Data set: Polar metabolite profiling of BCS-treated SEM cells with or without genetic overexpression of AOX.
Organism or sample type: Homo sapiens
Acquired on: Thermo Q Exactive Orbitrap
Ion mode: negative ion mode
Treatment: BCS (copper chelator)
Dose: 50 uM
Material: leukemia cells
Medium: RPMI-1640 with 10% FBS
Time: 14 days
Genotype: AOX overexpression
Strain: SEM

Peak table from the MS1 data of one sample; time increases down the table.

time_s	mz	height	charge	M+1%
339	182.995	8.0e5	-	-
339	165.997	6.7e5	-	-
339	256.236	5.3e5	-	-
339	220.179	4.0e5	-	-
339	297.047	3.4e5	-	-
339	348.996	3.2e5	-	-
339	237.124	2.3e5	-	-
339	145.014	2.2e5	-	-
339	74.991	1.8e5	-	-
340	286.919	6.4e5	-	-
340	586.993	8.8e5	1	39
340	148.994	3.9e5	-	-
340	761.971	3.7e5	-	-
340	369.003	2.4e5	-	-
340	185.082	1.6e5	-	-
341	284.268	3.0e5	-	-
342	168.008	5.8e5	-	-
342	169.000	4.1e5	-	-
342	84.332	2.3e5	-	-
342	776.963	2.1e5	-	-
342	185.155	2.0e5	-	-
342	249.150	1.8e5	-	-
342	156.001	1.6e5	-	-
342	169.087	1.6e5	-	-
342	197.979	1.6e5	-	-
342	626.955	1.2e5	-	-
342	209.003	9.6e4	-	-
342	250.145	8.2e4	-	-
343	178.992	5.0e5	-	-
343	108.004	3.4e5	-	-
343	458.903	3.0e5	-	-
343	165.019	2.9e5	-	-
343	76.970	2.8e5	-	-
343	166.015	2.2e5	-	-
343	122.007	1.7e5	-	-
343	171.066	1.7e5	-	-
343	322.981	1.2e5	-	-
343	244.006	9.3e4	-	-
343	231.012	6.8e4	-	-
343	563.008	6.2e4	-	-
345	199.170	5.3e5	-	-
345	257.994	5.0e5	-	-
345	584.976	2.1e5	-	-
345	87.996	1.6e5	-	-
345	137.024	1.5e5	-	-
345	124.018	1.5e5	-	-
345	114.020	1.4e5	-	-
345	136.994	1.1e5	-	-
345	232.993	1.1e5	-	-
345	92.022	8.8e4	-	-
345	256.973	7.7e4	-	-
346	426.937	6.7e5	-	-
346	166.054	4.1e5	-	-
346	625.952	4.0e5	-	-
346	187.042	3.6e5	-	-
346	595.984	1.6e5	-	-
346	125.047	1.5e5	-	-
346	417.950	1.1e5	-	-
346	261.149	9.1e4	-	-
348	143.108	9.1e5	-	-
348	129.092	3.9e5	-	-
348	151.040	3.2e5	-	-
348	185.118	1.3e5	-	-
348	116.035	1.3e5	-	-
348	561.989	1.1e5	-	-
348	291.974	1.0e5	-	-
348	367.991	6.7e4	-	-
349	322.980	7.8e4	-	-
349	293.176	5.0e5	-	-
349	101.061	4.2e5	-	-
349	171.103	3.7e5	-	-
349	233.155	3.1e5	-	-
349	143.071	2.6e5	-	-
349	241.217	1.8e5	-	-
349	226.018	1.7e5	-	-
349	213.186	1.4e5	-	-
349	269.212	9.7e4	-	-
349	371.066	9.5e4	-	-
349	131.071	9.4e4	-	-
349	269.249	7.8e4	-	-
349	84.444	6.7e4	-	-
351	260.980	1.1e6	-	-
351	230.990	9.4e5	-	-
351	227.005	5.6e5	-	-
351	106.996	4.7e5	-	-
351	416.947	3.7e5	-	-
351	350.004	1.9e5	-	-
351	241.020	1.6e5	-	-
351	226.008	1.4e5	-	-
351	258.004	1.2e5	-	-
351	149.009	1.1e5	-	-
351	427.940	8.7e4	-	-
352	112.988	6.7e5	-	-
352	84.332	2.7e5	-	-
352	242.176	1.4e5	-	-
352	563.008	1.0e5	-	-
352	198.061	9.4e4	-	-
354	171.139	5.3e5	-	-
354	366.987	4.0e5	-	-
354	311.169	3.4e5	-	-
